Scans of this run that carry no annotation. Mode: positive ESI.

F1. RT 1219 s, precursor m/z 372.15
245.111 (7);
246.067 (72);
247.130 (68);
311.319 (8);
312.255 (9);
313.124 (7);
322.077 (15);
326.176 (13);
327.068 (13);
328.198 (6);
329.140 (7);
335.207 (8);
339.024 (32);
340.081 (100);
343.116 (6);
353.231 (37);
354.142 (79);
355.047 (22)

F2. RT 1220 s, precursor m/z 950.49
464.192 (11);
508.463 (35);
517.990 (35);
526.357 (54);
529.917 (5);
540.268 (34);
569.193 (14);
713.083 (5);
715.220 (12);
750.894 (25);
802.112 (30);
821.535 (25);
906.271 (86);
931.661 (70);
932.341 (100)

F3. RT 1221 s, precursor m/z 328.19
170.019 (4);
200.136 (100);
214.972 (69);
224.120 (4);
246.013 (6);
281.962 (15);
282.884 (4);
284.075 (9);
292.064 (8);
297.067 (6);
300.234 (7);
310.096 (67);
311.183 (11)

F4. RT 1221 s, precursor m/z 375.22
247.101 (4);
248.164 (5);
301.262 (5);
313.271 (4);
315.285 (6);
328.916 (18);
331.147 (7);
339.275 (19);
356.144 (16);
357.200 (100);
358.082 (15);
375.215 (5)

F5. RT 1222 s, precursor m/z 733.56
387.394 (9);
407.265 (8);
435.006 (8);
451.075 (9);
506.267 (8);
553.262 (16);
559.241 (13);
611.234 (7);
613.299 (9);
635.006 (13);
645.348 (13);
661.214 (16);
671.331 (7);
679.534 (8);
701.523 (22);
714.725 (12);
715.371 (100);
716.161 (56)

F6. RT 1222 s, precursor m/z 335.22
275.099 (4);
289.102 (22);
299.180 (18);
302.848 (4);
307.191 (5);
317.151 (100)

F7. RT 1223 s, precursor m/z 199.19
82.974 (15);
84.036 (13);
96.073 (10);
97.103 (9);
98.023 (16);
107.009 (13);
108.014 (18);
111.015 (33);
112.022 (8);
121.932 (9);
125.104 (9);
143.145 (9);
153.049 (14);
157.061 (22);
163.153 (10);
171.166 (26);
180.968 (100);
182.095 (21)

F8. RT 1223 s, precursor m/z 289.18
105.990 (9);
168.957 (6);
171.107 (7);
172.990 (5);
201.161 (7);
205.238 (5);
207.171 (7);
211.173 (5);
215.022 (5);
227.148 (6);
229.292 (10);
243.135 (22);
247.142 (8);
253.204 (12);
257.135 (6);
261.160 (9);
271.039 (100);
272.202 (4)

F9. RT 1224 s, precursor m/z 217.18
111.119 (9);
121.028 (5);
128.994 (4);
155.170 (5);
157.086 (10);
158.030 (4);
159.152 (7);
161.107 (7);
170.996 (14);
172.054 (4);
175.118 (37);
175.969 (6);
180.889 (8);
189.097 (32);
199.013 (100);
199.966 (8);
201.977 (5)

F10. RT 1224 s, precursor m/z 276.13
204.028 (6);
216.116 (7);
232.150 (6);
233.055 (8);
234.130 (22);
248.181 (11);
257.000 (4);
258.137 (100);
259.122 (6)

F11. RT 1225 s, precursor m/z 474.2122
357.143 (8);
376.227 (12);
392.217 (10);
393.977 (7);
410.355 (16);
411.174 (13);
412.128 (46);
413.051 (10);
427.239 (12);
428.099 (8);
429.075 (10);
430.286 (23);
437.280 (10);
438.169 (19);
438.932 (9);
455.155 (74);
456.211 (100);
457.118 (17)

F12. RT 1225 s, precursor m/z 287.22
227.140 (6);
231.023 (6);
241.081 (14);
243.224 (5);
245.131 (5);
251.040 (6);
259.250 (11);
269.112 (100);
270.092 (8)

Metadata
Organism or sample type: Spheciospongia vesparium
MS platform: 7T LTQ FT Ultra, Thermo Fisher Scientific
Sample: material: seawater dissolved organic matter extract; method: reverse phase LC, positive ESI, FT-ICR; setting: near-shore hard bottom reef; treatment: inhalant reef water
Study: MetaboLights MTBLS281 - GNPS Sponge exhalent seawater contains a unique chemical profile of dissolved organic matter
Keywords: Coral reef sea water
